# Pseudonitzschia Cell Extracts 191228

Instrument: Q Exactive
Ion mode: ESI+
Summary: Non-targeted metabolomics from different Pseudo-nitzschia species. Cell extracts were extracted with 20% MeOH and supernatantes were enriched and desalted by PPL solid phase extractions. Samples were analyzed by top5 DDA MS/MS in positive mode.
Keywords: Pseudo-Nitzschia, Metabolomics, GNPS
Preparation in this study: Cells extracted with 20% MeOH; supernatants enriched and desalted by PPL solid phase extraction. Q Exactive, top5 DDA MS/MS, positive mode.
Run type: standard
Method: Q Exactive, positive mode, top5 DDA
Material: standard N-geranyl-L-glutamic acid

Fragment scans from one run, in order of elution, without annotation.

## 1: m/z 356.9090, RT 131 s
* [90.977, 999]
* [220.934, 799]
* [287.885, 88]
* [288.922, 348]
* [308.843, 26]

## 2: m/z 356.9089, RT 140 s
* [90.977, 999]
* [220.934, 749]
* [287.885, 85]
* [288.922, 337]
* [308.863, 25]

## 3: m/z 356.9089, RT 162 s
* [90.977, 999]
* [220.934, 846]
* [287.885, 94]
* [288.922, 363]

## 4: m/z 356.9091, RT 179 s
* [90.977, 999]
* [220.934, 831]
* [287.885, 93]
* [288.922, 366]

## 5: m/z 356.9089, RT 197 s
* [90.977, 999]
* [220.934, 823]
* [287.884, 83]
* [288.922, 319]
* [308.870, 21]

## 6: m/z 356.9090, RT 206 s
* [90.977, 999]
* [220.934, 871]
* [287.884, 68]
* [288.922, 370]
* [308.873, 24]

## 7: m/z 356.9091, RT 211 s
* [90.977, 999]
* [220.934, 825]
* [287.884, 80]
* [288.922, 377]
* [308.894, 22]

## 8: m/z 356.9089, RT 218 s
* [90.977, 999]
* [220.934, 770]
* [287.885, 74]
* [288.922, 391]
* [308.869, 25]

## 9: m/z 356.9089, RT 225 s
* [90.977, 999]
* [220.934, 838]
* [287.886, 77]
* [288.922, 390]

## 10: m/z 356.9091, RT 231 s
* [90.977, 999]
* [220.934, 766]
* [287.884, 71]
* [288.922, 329]
* [308.897, 20]

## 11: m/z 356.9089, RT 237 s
* [90.977, 999]
* [220.934, 756]
* [287.885, 76]
* [288.922, 334]

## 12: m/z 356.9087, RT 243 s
* [90.977, 999]
* [220.934, 865]
* [287.885, 75]
* [288.922, 352]

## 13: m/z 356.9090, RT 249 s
* [90.977, 999]
* [220.934, 885]
* [287.885, 75]
* [288.922, 418]

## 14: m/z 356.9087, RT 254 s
* [90.977, 999]
* [220.934, 783]
* [287.885, 73]
* [288.922, 353]

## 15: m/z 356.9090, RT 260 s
* [90.977, 999]
* [100.076, 21]
* [220.934, 863]
* [287.884, 62]
* [288.922, 362]

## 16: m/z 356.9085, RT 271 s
* [90.977, 999]
* [220.934, 805]
* [287.885, 57]
* [288.922, 336]

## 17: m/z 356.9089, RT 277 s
* [90.977, 999]
* [220.934, 884]
* [287.884, 52]
* [288.922, 362]

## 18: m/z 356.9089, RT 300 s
* [89.060, 65]
* [90.977, 999]
* [133.086, 36]
* [220.934, 835]
* [287.884, 45]
* [288.922, 388]

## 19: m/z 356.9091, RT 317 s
* [89.060, 38]
* [90.977, 999]
* [220.934, 920]
* [287.885, 62]
* [288.922, 356]

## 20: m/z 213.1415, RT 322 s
* [82.946, 11]
* [84.960, 63]
* [88.076, 13]
* [88.953, 14]
* [95.016, 9]
* [102.970, 10]
* [113.017, 15]
* [125.986, 20]
* [129.048, 174]
* [131.027, 46]
* [143.997, 32]
* [145.043, 286]
* [147.022, 26]
* [149.096, 9]
* [179.100, 51]
* [195.131, 170]
* [197.110, 90]
* [213.142, 999]

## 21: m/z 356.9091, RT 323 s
* [89.060, 21]
* [90.977, 999]
* [220.934, 790]
* [287.885, 48]
* [288.922, 374]

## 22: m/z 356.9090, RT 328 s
* [88.979, 34]
* [89.060, 22]
* [90.977, 999]
* [220.934, 749]
* [287.886, 50]
* [288.922, 355]
* [339.155, 89]

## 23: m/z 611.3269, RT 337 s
* [81.070, 21]
* [174.014, 73]
* [174.998, 101]
* [192.024, 257]
* [310.138, 185]
* [328.149, 999]

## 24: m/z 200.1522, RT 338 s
* [88.969, 218]
* [90.948, 58]
* [106.979, 37]
* [107.951, 110]
* [114.972, 45]
* [117.935, 26]
* [125.961, 130]
* [128.951, 999]
* [135.945, 339]
* [146.961, 691]
* [153.956, 208]
* [158.961, 367]
* [169.977, 58]
* [176.971, 162]

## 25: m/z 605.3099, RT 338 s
* [81.070, 71]
* [140.002, 51]
* [158.013, 43]
* [186.007, 165]
* [204.018, 521]
* [222.028, 221]
* [276.127, 36]
* [278.142, 24]
* [304.122, 28]
* [315.049, 107]
* [322.132, 999]
* [333.060, 142]
* [340.143, 25]
* [469.186, 96]
* [605.310, 76]

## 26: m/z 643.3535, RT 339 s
* [160.034, 58]
* [174.998, 60]
* [192.024, 35]
* [204.024, 47]
* [310.139, 56]
* [328.149, 116]
* [342.165, 110]
* [360.087, 161]
* [360.176, 999]
* [361.090, 57]
* [371.007, 49]
* [507.133, 29]

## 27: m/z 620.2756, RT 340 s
* [81.070, 59]
* [90.948, 76]
* [128.987, 591]
* [146.997, 67]
* [155.974, 67]
* [174.992, 92]
* [190.044, 112]
* [192.059, 367]
* [193.068, 56]
* [219.990, 69]
* [225.045, 201]
* [275.097, 83]
* [292.098, 69]
* [293.107, 999]
* [320.094, 86]
* [321.101, 63]
* [338.105, 470]
* [339.113, 276]

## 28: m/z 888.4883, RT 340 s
* [81.071, 48]
* [140.002, 21]
* [148.060, 23]
* [186.008, 69]
* [204.018, 360]
* [222.028, 181]
* [276.127, 26]
* [304.123, 29]
* [315.050, 93]
* [322.132, 999]
* [333.061, 125]
* [340.143, 27]
* [469.187, 129]
* [587.298, 59]
* [605.310, 408]
* [673.704, 22]

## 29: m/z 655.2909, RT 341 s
* [146.019, 43]
* [174.014, 28]
* [174.997, 81]
* [192.025, 75]
* [214.006, 88]
* [306.167, 26]
* [310.138, 85]
* [328.149, 154]
* [350.131, 999]
* [366.016, 50]
* [390.124, 33]
* [502.141, 305]
* [519.167, 38]
* [635.285, 49]
* [655.292, 567]

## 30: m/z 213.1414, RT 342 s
* [84.960, 23]
* [88.953, 7]
* [95.016, 6]
* [113.017, 14]
* [125.986, 8]
* [129.048, 174]
* [131.027, 49]
* [143.997, 13]
* [145.043, 279]
* [147.022, 22]
* [179.100, 54]
* [195.096, 8]
* [195.131, 169]
* [197.110, 87]
* [213.142, 999]

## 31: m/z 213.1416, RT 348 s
* [84.960, 20]
* [95.016, 9]
* [113.017, 14]
* [129.048, 177]
* [131.027, 43]
* [143.997, 9]
* [145.043, 288]
* [147.022, 19]
* [179.100, 60]
* [195.095, 7]
* [195.131, 190]
* [197.110, 83]
* [213.142, 999]

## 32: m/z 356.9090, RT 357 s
* [89.060, 21]
* [90.977, 999]
* [220.934, 810]
* [287.885, 32]
* [288.922, 342]
* [308.925, 21]

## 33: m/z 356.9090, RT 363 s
* [90.977, 999]
* [220.934, 851]
* [287.885, 41]
* [288.922, 358]
* [308.884, 28]

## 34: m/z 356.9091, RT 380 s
* [90.977, 999]
* [220.934, 811]
* [287.886, 44]
* [288.922, 394]

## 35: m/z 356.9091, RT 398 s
* [90.977, 999]
* [220.934, 808]
* [287.885, 42]
* [288.922, 363]
* [308.916, 21]

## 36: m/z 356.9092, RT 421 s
* [90.977, 999]
* [220.935, 863]
* [287.885, 41]
* [288.922, 450]
* [308.885, 21]

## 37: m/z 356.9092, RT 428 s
* [89.060, 22]
* [90.977, 999]
* [220.935, 835]
* [287.887, 51]
* [288.922, 365]
* [308.913, 24]

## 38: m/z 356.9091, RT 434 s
* [90.977, 999]
* [220.934, 848]
* [287.885, 43]
* [288.922, 338]

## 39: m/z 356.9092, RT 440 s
* [90.977, 999]
* [220.934, 805]
* [287.885, 39]
* [288.922, 345]
* [308.943, 20]

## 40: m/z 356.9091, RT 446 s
* [89.060, 22]
* [90.977, 999]
* [133.086, 21]
* [220.934, 809]
* [287.885, 34]
* [288.922, 387]
* [296.295, 24]

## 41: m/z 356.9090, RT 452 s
* [89.060, 20]
* [90.977, 999]
* [220.934, 872]
* [287.885, 47]
* [288.922, 326]
* [296.295, 21]

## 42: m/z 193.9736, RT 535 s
* [82.934, 65]
* [111.969, 347]
* [129.979, 134]
* [130.017, 469]
* [135.044, 999]
* [141.970, 191]
* [142.978, 125]
* [148.027, 90]
* [149.060, 84]
* [152.117, 80]
* [152.947, 395]
* [152.995, 67]
* [155.803, 60]
* [170.958, 479]
* [170.973, 338]

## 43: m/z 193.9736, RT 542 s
* [82.933, 58]
* [98.060, 82]
* [102.022, 73]
* [104.873, 63]
* [111.968, 426]
* [129.979, 181]
* [130.017, 529]
* [135.044, 999]
* [141.970, 194]
* [142.978, 106]
* [148.027, 98]
* [152.947, 280]
* [164.068, 79]
* [170.957, 456]
* [170.973, 378]
* [193.974, 116]

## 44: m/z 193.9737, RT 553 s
* [102.022, 118]
* [111.969, 287]
* [129.979, 156]
* [130.017, 413]
* [135.044, 999]
* [141.971, 146]
* [148.027, 86]
* [152.947, 283]
* [170.958, 348]
* [170.974, 193]
* [190.974, 65]

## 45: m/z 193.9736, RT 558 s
* [102.022, 146]
* [109.075, 79]
* [111.092, 88]
* [111.968, 304]
* [129.979, 224]
* [130.017, 614]
* [135.044, 999]
* [135.090, 89]
* [138.063, 80]
* [141.970, 193]
* [142.978, 180]
* [148.026, 105]
* [152.947, 215]
* [170.957, 406]
* [170.973, 276]
* [193.974, 89]

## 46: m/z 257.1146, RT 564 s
* [107.086, 36]
* [109.101, 34]
* [120.987, 50]
* [131.050, 41]
* [153.018, 83]
* [216.045, 47]
* [221.192, 50]
* [257.115, 999]

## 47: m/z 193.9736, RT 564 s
* [92.086, 63]
* [102.022, 70]
* [107.049, 121]
* [108.961, 78]
* [111.968, 239]
* [129.979, 134]
* [130.017, 598]
* [135.044, 999]
* [141.970, 132]
* [142.978, 72]
* [148.027, 104]
* [152.947, 251]
* [166.988, 67]
* [170.957, 287]
* [170.972, 167]

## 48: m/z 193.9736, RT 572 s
* [107.049, 100]
* [111.969, 275]
* [129.979, 151]
* [130.017, 660]
* [135.044, 999]
* [141.970, 91]
* [148.028, 108]
* [149.060, 108]
* [152.947, 215]
* [166.987, 106]
* [168.982, 101]
* [170.958, 374]
* [170.972, 141]

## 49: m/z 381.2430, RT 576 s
* [95.016, 10]
* [113.017, 14]
* [121.846, 8]
* [129.048, 170]
* [131.027, 28]
* [145.043, 239]
* [147.022, 12]
* [263.201, 8]
* [347.289, 41]
* [363.233, 27]
* [363.319, 99]
* [365.299, 62]
* [381.244, 999]

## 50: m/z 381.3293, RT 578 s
* [95.017, 5]
* [113.017, 9]
* [123.042, 8]
* [129.048, 109]
* [131.027, 18]
* [145.043, 158]
* [147.021, 6]
* [251.128, 6]
* [263.197, 6]
* [335.862, 5]
* [347.287, 25]
* [363.234, 21]
* [363.318, 71]
* [365.297, 39]
* [381.329, 999]

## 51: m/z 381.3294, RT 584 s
* [95.016, 8]
* [113.017, 9]
* [129.048, 129]
* [131.027, 21]
* [145.043, 169]
* [147.022, 6]
* [335.868, 5]
* [345.276, 6]
* [347.288, 20]
* [363.232, 24]
* [363.318, 69]
* [365.299, 36]
* [381.329, 999]

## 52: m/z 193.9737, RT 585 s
* [102.022, 91]
* [111.968, 199]
* [112.006, 127]
* [129.979, 143]
* [130.016, 479]
* [135.044, 999]
* [148.088, 77]
* [152.948, 108]
* [170.958, 178]

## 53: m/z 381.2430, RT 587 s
* [77.006, 5]
* [95.016, 6]
* [113.017, 11]
* [129.048, 119]
* [131.027, 19]
* [145.043, 137]
* [147.022, 8]
* [345.275, 5]
* [347.287, 21]
* [363.234, 26]
* [363.319, 56]
* [365.297, 33]
* [381.244, 999]

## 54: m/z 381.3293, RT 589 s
* [95.016, 8]
* [113.017, 8]
* [129.048, 122]
* [131.027, 20]
* [145.043, 157]
* [147.022, 11]
* [340.159, 15]
* [347.288, 24]
* [363.233, 33]
* [363.319, 65]
* [365.298, 28]
* [381.329, 999]

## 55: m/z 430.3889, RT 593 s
* [90.977, 174]
* [158.964, 133]
* [226.951, 132]
* [311.294, 999]
* [430.389, 270]

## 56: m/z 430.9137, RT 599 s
* [90.977, 561]
* [98.985, 187]
* [158.964, 433]
* [208.953, 24]
* [226.951, 398]
* [311.294, 999]
* [312.298, 263]

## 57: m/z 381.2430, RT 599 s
* [95.016, 8]
* [113.017, 8]
* [129.048, 146]
* [131.027, 23]
* [145.043, 184]
* [147.022, 11]
* [347.287, 23]
* [363.232, 40]
* [363.319, 79]
* [365.299, 49]
* [381.244, 999]

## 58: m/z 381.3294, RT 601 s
* [95.016, 7]
* [113.017, 16]
* [129.048, 128]
* [131.027, 23]
* [145.043, 161]
* [147.022, 13]
* [345.275, 5]
* [347.287, 27]
* [363.233, 25]
* [363.319, 65]
* [365.298, 33]
* [381.329, 999]

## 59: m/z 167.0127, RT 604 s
* [84.960, 999]
* [102.971, 181]
* [120.981, 57]
* [125.082, 20]
* [125.986, 57]
* [143.997, 77]
* [149.023, 116]

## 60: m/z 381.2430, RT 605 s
* [77.006, 9]
* [95.017, 10]
* [113.017, 27]
* [129.048, 242]
* [131.027, 38]
* [145.043, 279]
* [147.022, 19]
* [347.288, 42]
* [363.233, 39]
* [363.319, 106]
* [365.298, 52]
* [381.244, 999]

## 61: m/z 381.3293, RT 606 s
* [95.016, 7]
* [113.017, 11]
* [129.048, 120]
* [131.027, 20]
* [145.043, 152]
* [147.022, 12]
* [320.295, 7]
* [347.287, 25]
* [363.233, 16]
* [363.319, 62]
* [365.298, 36]
* [381.329, 999]

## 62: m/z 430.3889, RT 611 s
* [90.977, 129]
* [158.964, 102]
* [226.951, 92]
* [311.294, 999]
* [430.389, 272]

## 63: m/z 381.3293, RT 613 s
* [113.017, 15]
* [129.048, 126]
* [131.027, 24]
* [145.043, 155]
* [147.022, 11]
* [347.288, 21]
* [363.233, 9]
* [363.319, 63]
* [365.298, 41]
* [381.329, 999]

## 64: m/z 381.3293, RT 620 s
* [95.016, 6]
* [113.017, 11]
* [129.048, 119]
* [131.027, 21]
* [145.043, 157]
* [147.022, 9]
* [347.288, 22]
* [363.232, 7]
* [363.319, 69]
* [365.297, 34]
* [381.329, 999]

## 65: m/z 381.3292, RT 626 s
* [95.016, 6]
* [113.017, 10]
* [129.048, 145]
* [131.027, 24]
* [145.043, 160]
* [147.022, 12]
* [345.273, 6]
* [347.287, 21]
* [363.232, 7]
* [363.319, 74]
* [365.298, 41]
* [381.329, 999]

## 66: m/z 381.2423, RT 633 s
* [95.016, 30]
* [113.017, 42]
* [129.048, 419]
* [131.027, 70]
* [145.043, 568]
* [147.022, 38]
* [195.123, 20]
* [241.123, 54]
* [297.185, 50]
* [309.149, 78]
* [324.172, 42]
* [325.180, 129]
* [345.272, 22]
* [347.287, 73]
* [363.231, 24]
* [363.320, 248]
* [365.298, 136]
* [381.246, 999]

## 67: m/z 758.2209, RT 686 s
* [91.058, 265]
* [114.074, 35]
* [149.045, 142]
* [167.055, 331]
* [221.084, 75]
* [225.043, 175]
* [239.095, 236]
* [281.051, 113]
* [283.030, 46]
* [285.010, 109]
* [299.062, 999]
* [342.998, 41]
* [344.976, 148]
* [355.070, 125]
* [359.028, 366]
* [415.036, 130]
* [429.089, 111]
* [503.108, 67]

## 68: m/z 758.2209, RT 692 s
* [91.058, 299]
* [114.074, 38]
* [149.045, 145]
* [167.055, 348]
* [221.084, 78]
* [225.043, 183]
* [239.095, 235]
* [281.051, 102]
* [283.030, 41]
* [285.009, 103]
* [299.062, 999]
* [342.997, 41]
* [344.976, 145]
* [355.070, 143]
* [359.028, 368]
* [415.037, 131]
* [429.088, 109]
* [503.108, 73]

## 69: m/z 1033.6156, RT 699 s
* [90.104, 16]
* [173.132, 161]
* [187.112, 113]
* [201.148, 17]
* [306.013, 16]
* [308.924, 24]
* [733.409, 20]
* [775.597, 19]
* [1033.615, 999]

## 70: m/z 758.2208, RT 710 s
* [91.058, 257]
* [114.074, 39]
* [149.045, 146]
* [167.055, 326]
* [221.084, 68]
* [225.043, 177]
* [239.095, 235]
* [281.051, 112]
* [283.030, 50]
* [285.009, 98]
* [299.061, 999]
* [342.997, 38]
* [344.976, 146]
* [355.070, 135]
* [359.028, 372]
* [415.037, 136]
* [429.088, 119]
* [503.107, 77]

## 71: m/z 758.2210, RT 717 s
* [91.058, 285]
* [95.086, 43]
* [149.045, 134]
* [167.055, 333]
* [213.112, 71]
* [221.084, 77]
* [225.043, 169]
* [239.095, 259]
* [281.050, 108]
* [283.030, 44]
* [285.010, 94]
* [299.062, 999]
* [344.976, 159]
* [355.070, 134]
* [359.028, 389]
* [415.037, 140]
* [429.088, 119]
* [503.108, 72]

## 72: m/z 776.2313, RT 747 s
* [91.058, 600]
* [114.074, 78]
* [149.045, 131]
* [167.055, 262]
* [223.064, 306]
* [225.043, 267]
* [268.978, 103]
* [281.051, 104]
* [285.009, 668]
* [297.082, 85]
* [299.061, 899]
* [303.020, 67]
* [355.070, 999]
* [359.028, 646]
* [371.101, 304]
* [373.080, 104]
* [429.089, 242]
* [445.119, 60]

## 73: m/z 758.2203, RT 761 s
* [91.058, 285]
* [114.074, 32]
* [149.045, 150]
* [167.055, 338]
* [221.084, 76]
* [225.043, 191]
* [239.095, 240]
* [281.051, 113]
* [283.030, 48]
* [285.009, 98]
* [299.061, 999]
* [342.996, 37]
* [344.976, 150]
* [355.070, 138]
* [359.028, 383]
* [415.036, 138]
* [429.088, 111]
* [503.107, 64]

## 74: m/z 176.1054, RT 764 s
* [82.053, 77]
* [93.045, 41]
* [94.053, 125]
* [95.061, 43]
* [108.068, 42]
* [109.040, 29]
* [134.071, 433]
* [135.079, 999]
* [136.074, 31]
* [153.089, 49]
* [176.106, 442]
